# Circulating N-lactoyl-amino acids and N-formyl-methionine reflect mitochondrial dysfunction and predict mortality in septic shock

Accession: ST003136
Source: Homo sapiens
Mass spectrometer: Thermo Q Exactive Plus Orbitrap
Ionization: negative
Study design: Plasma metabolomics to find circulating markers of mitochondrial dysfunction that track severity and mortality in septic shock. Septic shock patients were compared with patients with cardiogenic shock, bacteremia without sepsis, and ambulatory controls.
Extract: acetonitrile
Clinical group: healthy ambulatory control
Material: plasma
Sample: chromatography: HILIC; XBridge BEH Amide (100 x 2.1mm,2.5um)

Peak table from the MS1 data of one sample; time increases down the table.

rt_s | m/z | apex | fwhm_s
187 | 95.025 | 2.1e5 | 121
187 | 251.984 | 1.8e5 | 5
187 | 245.130 | 1.4e5 | 8
187 | 187.060 | 1.3e5 | 12
187 | 112.052 | 1.0e5 | 7
188 | 91.030 | 2.5e5 | 28
188 | 119.947 | 9.2e4 | 7
188 | 195.087 | 5.8e4 | 6
188 | 120.057 | 3.6e4 | 26
188 | 92.975 | 3.1e4 | 27
190 | 303.083 | 1.4e5 | 9
190 | 324.987 | 5.7e4 | 5
190 | 130.041 | 4.4e4 | 4
191 | 148.040 | 3.2e5 | 24
191 | 581.241 | 2.1e5 | 29
191 | 269.151 | 2.1e5 | 6
191 | 92.026 | 1.8e5 | 14
191 | 339.050 | 1.3e5 | 8
191 | 443.075 | 1.1e5 | 7
191 | 134.047 | 9.7e4 | 20
191 | 136.028 | 9.1e4 | 8
191 | 166.860 | 7.6e4 | 12
191 | 397.024 | 4.7e4 | 7
192 | 142.066 | 6.6e5 | 12
192 | 117.056 | 5.4e5 | 31
192 | 280.037 | 5.1e5 | 9
192 | 250.949 | 3.3e5 | 7
192 | 135.895 | 3.2e5 | 16
192 | 281.106 | 2.9e5 | 7
192 | 290.919 | 2.8e5 | 7
192 | 144.046 | 2.6e5 | 8
192 | 197.068 | 2.3e5 | 13
192 | 252.946 | 1.9e5 | 6
192 | 343.995 | 1.8e5 | 16
192 | 282.035 | 1.5e5 | 20
192 | 476.182 | 1.4e5 | 14
192 | 222.033 | 1.4e5 | 5
192 | 213.018 | 1.4e5 | 14
192 | 169.834 | 1.2e5 | 6
192 | 200.057 | 1.1e5 | 9
192 | 152.035 | 9.9e4 | 8
192 | 293.997 | 7.3e4 | 9
192 | 168.034 | 6.4e4 | 8
192 | 140.047 | 5.3e4 | 17
192 | 281.176 | 5.3e4 | 13
192 | 120.045 | 4.5e4 | 6
193 | 178.064 | 5.0e5 | 9
193 | 294.994 | 3.0e5 | 10
193 | 110.025 | 3.0e5 | 7
193 | 257.078 | 1.9e5 | 10
193 | 132.900 | 1.6e5 | 12
193 | 371.105 | 1.3e5 | 14
193 | 488.193 | 1.0e5 | 13
193 | 112.092 | 9.5e4 | 13
193 | 112.047 | 8.1e4 | 10
193 | 135.971 | 6.9e4 | 19
193 | 199.007 | 6.7e4 | 13
193 | 311.070 | 6.5e4 | 10
193 | 351.030 | 5.9e4 | 7
193 | 156.878 | 5.8e4 | 6
193 | 309.101 | 5.1e4 | 10
193 | 327.067 | 4.9e4 | 9
193 | 102.010 | 4.1e4 | 17
193 | 70.261 | 3.9e4 | 6
194 | 148.040 | 5.0e5 | 7
194 | 77.040 | 5.0e5 | 10
194 | 270.798 | 4.9e5 | 10
194 | 210.842 | 4.7e5 | 10
194 | 154.881 | 3.6e5 | 10
194 | 313.057 | 3.6e5 | 12
194 | 208.845 | 3.3e5 | 12
194 | 190.054 | 2.8e5 | 6
194 | 85.030 | 2.4e5 | 21
194 | 286.772 | 2.2e5 | 9
194 | 328.757 | 1.9e5 | 10
194 | 383.013 | 1.5e5 | 8
194 | 281.020 | 1.4e5 | 8
194 | 282.778 | 1.4e5 | 13
194 | 283.192 | 1.2e5 | 8
194 | 151.040 | 1.2e5 | 30
194 | 167.837 | 1.1e5 | 13
194 | 280.880 | 9.9e4 | 6
194 | 102.035 | 9.5e4 | 8
194 | 292.005 | 9.0e4 | 9
194 | 147.030 | 8.7e4 | 13
194 | 204.030 | 8.6e4 | 10
194 | 211.098 | 8.2e4 | 14
194 | 344.731 | 7.9e4 | 10
194 | 261.008 | 7.8e4 | 12
194 | 386.715 | 7.3e4 | 10
194 | 400.692 | 7.2e4 | 10
194 | 342.078 | 7.1e4 | 13
194 | 122.976 | 7.0e4 | 18
194 | 281.191 | 6.9e4 | 7
194 | 340.737 | 6.8e4 | 9
194 | 123.902 | 6.8e4 | 23
194 | 200.987 | 6.6e4 | 18
194 | 82.030 | 6.1e4 | 9
194 | 277.096 | 5.9e4 | 9
194 | 402.689 | 5.8e4 | 8
194 | 322.989 | 5.7e4 | 8
194 | 112.896 | 5.5e4 | 13
194 | 295.192 | 5.2e4 | 10
194 | 122.036 | 5.1e4 | 13
194 | 320.066 | 4.6e4 | 12
194 | 221.970 | 4.4e4 | 12
195 | 96.970 | 6.9e5 | 13
195 | 108.902 | 4.6e5 | 18
195 | 266.804 | 4.2e5 | 10
195 | 267.109 | 2.7e5 | 9
195 | 219.038 | 2.6e5 | 9
195 | 303.109 | 2.5e5 | 13
195 | 284.775 | 2.5e5 | 10
195 | 170.997 | 2.2e5 | 9
195 | 212.839 | 2.1e5 | 12
195 | 326.760 | 2.1e5 | 10
195 | 206.046 | 2.0e5 | 13
195 | 160.041 | 1.9e5 | 10
195 | 255.135 | 1.8e5 | 18
195 | 272.796 | 1.6e5 | 10
195 | 342.733 | 1.2e5 | 10
195 | 226.816 | 1.2e5 | 12
195 | 115.004 | 1.1e5 | 14
195 | 258.992 | 1.1e5 | 13
195 | 211.062 | 9.8e4 | 12
195 | 526.248 | 9.5e4 | 10
195 | 186.041 | 9.4e4 | 9
195 | 398.105 | 9.1e4 | 14
195 | 271.041 | 9.1e4 | 10
195 | 140.035 | 8.9e4 | 10
195 | 182.032 | 8.8e4 | 12
195 | 257.176 | 8.7e4 | 8
195 | 224.820 | 8.3e4 | 9
195 | 169.834 | 7.9e4 | 8
195 | 330.754 | 7.2e4 | 10
195 | 515.322 | 6.7e4 | 10
195 | 384.718 | 6.5e4 | 9
195 | 388.713 | 6.4e4 | 7
195 | 250.982 | 6.2e4 | 13
195 | 216.088 | 6.0e4 | 14
195 | 460.648 | 6.0e4 | 6
195 | 477.186 | 5.9e4 | 8
195 | 168.858 | 5.1e4 | 12
195 | 373.102 | 4.6e4 | 13
197 | 193.062 | 6.1e5 | 9
197 | 175.025 | 3.6e5 | 14
197 | 113.049 | 3.5e5 | 7
197 | 132.045 | 3.2e5 | 10
197 | 98.967 | 3.1e5 | 12
197 | 110.899 | 3.1e5 | 14
197 | 188.093 | 2.5e5 | 13
197 | 158.939 | 1.6e5 | 14
197 | 222.077 | 1.5e5 | 10
197 | 261.088 | 1.4e5 | 7
197 | 222.968 | 1.3e5 | 14
197 | 349.034 | 1.3e5 | 10
197 | 324.763 | 1.1e5 | 10
197 | 329.153 | 8.7e4 | 13
197 | 301.052 | 8.6e4 | 13
197 | 173.057 | 8.5e4 | 12
197 | 262.060 | 6.8e4 | 10
197 | 186.077 | 6.1e4 | 12
197 | 219.025 | 6.1e4 | 8
197 | 110.036 | 6.1e4 | 12
197 | 255.087 | 5.9e4 | 13
197 | 277.033 | 5.1e4 | 7
197 | 433.236 | 4.8e4 | 10
197 | 149.072 | 4.8e4 | 6
198 | 161.009 | 3.8e5 | 15
198 | 439.161 | 3.3e5 | 14
198 | 182.082 | 3.1e5 | 9
198 | 162.843 | 1.8e5 | 12
198 | 159.030 | 1.8e5 | 28
198 | 93.010 | 1.7e5 | 41
198 | 149.025 | 1.6e5 | 7
198 | 313.120 | 1.2e5 | 13
198 | 275.036 | 1.2e5 | 14
198 | 297.098 | 1.2e5 | 12
198 | 465.250 | 1.1e5 | 13
198 | 292.071 | 1.1e5 | 8
198 | 291.084 | 8.9e4 | 10
198 | 137.892 | 8.6e4 | 15
198 | 300.068 | 8.5e4 | 12
198 | 112.057 | 7.3e4 | 8
198 | 138.056 | 6.7e4 | 15
198 | 269.176 | 6.3e4 | 8
198 | 501.308 | 5.9e4 | 12
198 | 175.001 | 5.6e4 | 6
198 | 489.196 | 4.9e4 | 8
198 | 444.674 | 4.7e4 | 10
198 | 107.025 | 3.6e4 | 11
199 | 195.103 | 4.3e5 | 12
199 | 190.054 | 4.1e5 | 22
199 | 315.042 | 3.6e5 | 15
199 | 265.061 | 2.9e5 | 12
199 | 135.045 | 2.5e5 | 11
199 | 200.034 | 2.3e5 | 7
199 | 208.061 | 1.9e5 | 15
199 | 164.840 | 1.1e5 | 15
199 | 231.028 | 1.1e5 | 12
199 | 132.868 | 1.1e5 | 41
199 | 278.975 | 9.8e4 | 13
199 | 167.108 | 8.3e4 | 14
199 | 347.038 | 8.1e4 | 5
199 | 242.997 | 6.2e4 | 8
199 | 119.050 | 5.7e4 | 13
199 | 161.082 | 5.5e4 | 7
199 | 92.925 | 5.4e4 | 13
199 | 184.005 | 4.8e4 | 6
199 | 279.087 | 4.7e4 | 6
199 | 509.276 | 4.1e4 | 10
199 | 118.005 | 4.0e4 | 11
200 | 176.039 | 6.7e5 | 28
200 | 208.935 | 6.2e5 | 12
200 | 199.038 | 6.0e5 | 7
200 | 220.971 | 3.9e5 | 14
200 | 197.046 | 3.4e5 | 12
200 | 210.932 | 2.7e5 | 8
200 | 276.978 | 2.7e5 | 9
200 | 312.909 | 2.6e5 | 12
200 | 201.035 | 1.8e5 | 7
200 | 163.040 | 1.6e5 | 14
200 | 234.931 | 1.4e5 | 24
200 | 251.945 | 1.3e5 | 23
200 | 528.264 | 1.3e5 | 9
200 | 249.088 | 9.2e4 | 14
200 | 282.075 | 8.9e4 | 12
200 | 220.062 | 7.5e4 | 8
200 | 145.014 | 7.2e4 | 15
200 | 202.032 | 6.9e4 | 6
200 | 167.002 | 6.4e4 | 15
200 | 236.928 | 5.8e4 | 18
200 | 151.113 | 5.7e4 | 9
200 | 134.037 | 5.4e4 | 9
200 | 495.297 | 3.8e4 | 10
200 | 694.666 | 3.7e4 | 6
201 | 252.942 | 5.9e5 | 24
201 | 330.919 | 5.6e5 | 11
201 | 254.939 | 2.2e5 | 24
201 | 329.923 | 1.3e5 | 11
201 | 346.093 | 1.0e5 | 8
201 | 277.090 | 9.3e4 | 11
201 | 311.912 | 5.6e4 | 11
201 | 77.015 | 5.0e4 | 7
201 | 132.954 | 3.4e4 | 21
201 | 132.020 | 3.0e4 | 20
201 | 94.922 | 2.9e4 | 19
202 | 258.921 | 3.2e5 | 23
202 | 276.932 | 1.2e5 | 23
202 | 367.055 | 8.0e4 | 6
202 | 172.958 | 6.7e4 | 26
202 | 259.921 | 5.4e4 | 25
204 | 253.020 | 9.5e4 | 11
204 | 310.116 | 8.8e4 | 8
204 | 162.042 | 6.3e4 | 11
205 | 245.078 | 3.0e5 | 10
205 | 187.019 | 7.7e4 | 12
205 | 257.925 | 6.6e4 | 22
205 | 385.029 | 5.4e4 | 9
205 | 282.052 | 3.7e4 | 9
205 | 305.099 | 3.5e4 | 7
206 | 185.022 | 2.3e5 | 13
206 | 193.013 | 1.7e5 | 10
206 | 158.119 | 1.2e5 | 10
206 | 197.032 | 7.7e4 | 7
206 | 195.011 | 5.9e4 | 9
206 | 232.925 | 5.2e4 | 22
206 | 276.055 | 4.8e4 | 9
206 | 248.024 | 4.1e4 | 10
207 | 114.031 | 3.0e5 | 10
207 | 97.005 | 1.6e5 | 10
207 | 158.034 | 4.7e4 | 9
207 | 140.010 | 3.1e4 | 8
209 | 305.055 | 5.4e5 | 9
209 | 293.055 | 9.9e4 | 9
209 | 137.036 | 8.8e4 | 11
210 | 257.078 | 1.1e5 | 10
210 | 663.231 | 3.6e4 | 5
210 | 295.052 | 3.3e4 | 8
211 | 619.289 | 3.4e5 | 6
211 | 599.321 | 6.6e4 | 6
212 | 597.305 | 1.0e5 | 5
214 | 595.289 | 2.4e5 | 5
214 | 215.015 | 2.3e5 | 9
214 | 344.164 | 2.2e5 | 5
214 | 199.954 | 1.2e5 | 28
214 | 217.012 | 9.0e4 | 10
214 | 346.161 | 8.2e4 | 5
214 | 332.077 | 5.1e4 | 10
215 | 479.229 | 2.9e4 | 15
216 | 162.839 | 6.9e5 | 5
216 | 160.842 | 6.8e5 | 5
216 | 262.621 | 3.1e5 | 7
216 | 164.836 | 1.9e5 | 5
216 | 526.248 | 9.1e4 | 9
216 | 156.103 | 7.3e4 | 9
216 | 127.051 | 5.8e4 | 11
216 | 100.946 | 3.0e4 | 10
217 | 462.177 | 1.6e5 | 6
217 | 243.135 | 1.5e5 | 6
217 | 180.053 | 1.3e5 | 9
217 | 217.062 | 9.5e4 | 20
217 | 200.951 | 7.5e4 | 26
217 | 156.067 | 6.0e4 | 40
217 | 329.483 | 3.2e4 | 17
217 | 289.087 | 2.9e4 | 7
219 | 528.264 | 5.3e5 | 6
219 | 197.958 | 2.2e5 | 29
219 | 167.035 | 1.2e5 | 11
219 | 252.088 | 1.2e5 | 6
219 | 99.926 | 9.3e4 | 25
219 | 280.994 | 7.0e4 | 9
219 | 138.988 | 6.3e4 | 17
219 | 350.089 | 6.3e4 | 5
219 | 282.992 | 5.7e4 | 7
219 | 317.668 | 5.2e4 | 6
219 | 302.928 | 4.9e4 | 23
219 | 695.333 | 4.6e4 | 10
219 | 318.967 | 4.4e4 | 5
219 | 330.481 | 4.1e4 | 9
219 | 323.668 | 3.9e4 | 5
219 | 304.660 | 3.5e4 | 5
219 | 311.042 | 3.1e4 | 11
219 | 333.171 | 3.1e4 | 5
219 | 125.024 | 3.0e4 | 13
220 | 72.943 | 6.2e5 | 25
220 | 70.946 | 6.0e5 | 25
220 | 139.985 | 5.0e5 | 11
220 | 241.120 | 4.3e5 | 10
220 | 140.976 | 3.9e5 | 25
220 | 142.973 | 3.7e5 | 25
220 | 89.970 | 2.2e5 | 26
220 | 288.779 | 2.1e5 | 15
220 | 74.940 | 1.5e5 | 25
220 | 193.979 | 1.3e5 | 26
220 | 611.380 | 1.0e5 | 7
220 | 197.973 | 7.6e4 | 28
220 | 242.961 | 7.1e4 | 22
220 | 108.920 | 6.4e4 | 22
220 | 189.058 | 5.2e4 | 16
220 | 316.970 | 4.5e4 | 5
220 | 836.009 | 3.9e4 | 22
220 | 291.210 | 3.4e4 | 6
220 | 248.980 | 3.4e4 | 6
221 | 128.035 | 5.3e5 | 10
221 | 264.101 | 4.7e5 | 7
221 | 116.035 | 4.6e5 | 15
221 | 127.051 | 3.7e5 | 5
221 | 87.973 | 3.3e5 | 28
221 | 150.056 | 2.9e5 | 11
221 | 159.066 | 2.1e5 | 11
221 | 119.045 | 2.0e5 | 15
221 | 195.976 | 1.9e5 | 23
221 | 187.098 | 1.5e5 | 15
221 | 245.094 | 1.1e5 | 10
221 | 125.946 | 1.0e5 | 26
221 | 123.949 | 9.9e4 | 25
221 | 302.114 | 7.4e4 | 5
221 | 290.776 | 6.4e4 | 14
221 | 106.923 | 6.3e4 | 26
221 | 837.341 | 5.2e4 | 11
221 | 121.033 | 5.0e4 | 7
221 | 134.013 | 4.1e4 | 8
222 | 166.018 | 5.7e5 | 7
222 | 131.035 | 5.2e5 | 13
222 | 112.999 | 4.9e5 | 12
222 | 311.071 | 4.4e5 | 7
222 | 88.004 | 4.0e5 | 16
222 | 182.028 | 3.6e5 | 6
222 | 158.082 | 3.6e5 | 6
222 | 144.067 | 3.2e5 | 7
222 | 105.019 | 3.0e5 | 11
222 | 196.029 | 2.3e5 | 7
222 | 126.031 | 2.3e5 | 18
222 | 222.077 | 2.2e5 | 6
222 | 127.015 | 2.1e5 | 24
222 | 319.059 | 2.1e5 | 6
222 | 72.993 | 2.0e5 | 17
222 | 173.082 | 1.7e5 | 13
222 | 261.008 | 1.6e5 | 7
222 | 257.176 | 1.4e5 | 7
222 | 123.049 | 1.4e5 | 10
222 | 108.030 | 1.3e5 | 11
222 | 107.050 | 1.3e5 | 7
222 | 279.233 | 1.2e5 | 17
222 | 245.013 | 1.1e5 | 5
222 | 143.035 | 1.1e5 | 15
222 | 172.062 | 8.8e4 | 7
222 | 201.113 | 8.5e4 | 7
222 | 321.056 | 7.1e4 | 5
222 | 171.066 | 6.8e4 | 25
222 | 838.006 | 6.2e4 | 11
222 | 120.049 | 5.5e4 | 13
222 | 121.044 | 5.0e4 | 9
222 | 297.062 | 5.0e4 | 5
222 | 139.016 | 4.7e4 | 9
222 | 284.268 | 4.6e4 | 32
222 | 164.035 | 3.2e4 | 10
223 | 220.115 | 6.9e5 | 4
223 | 105.053 | 6.4e5 | 6
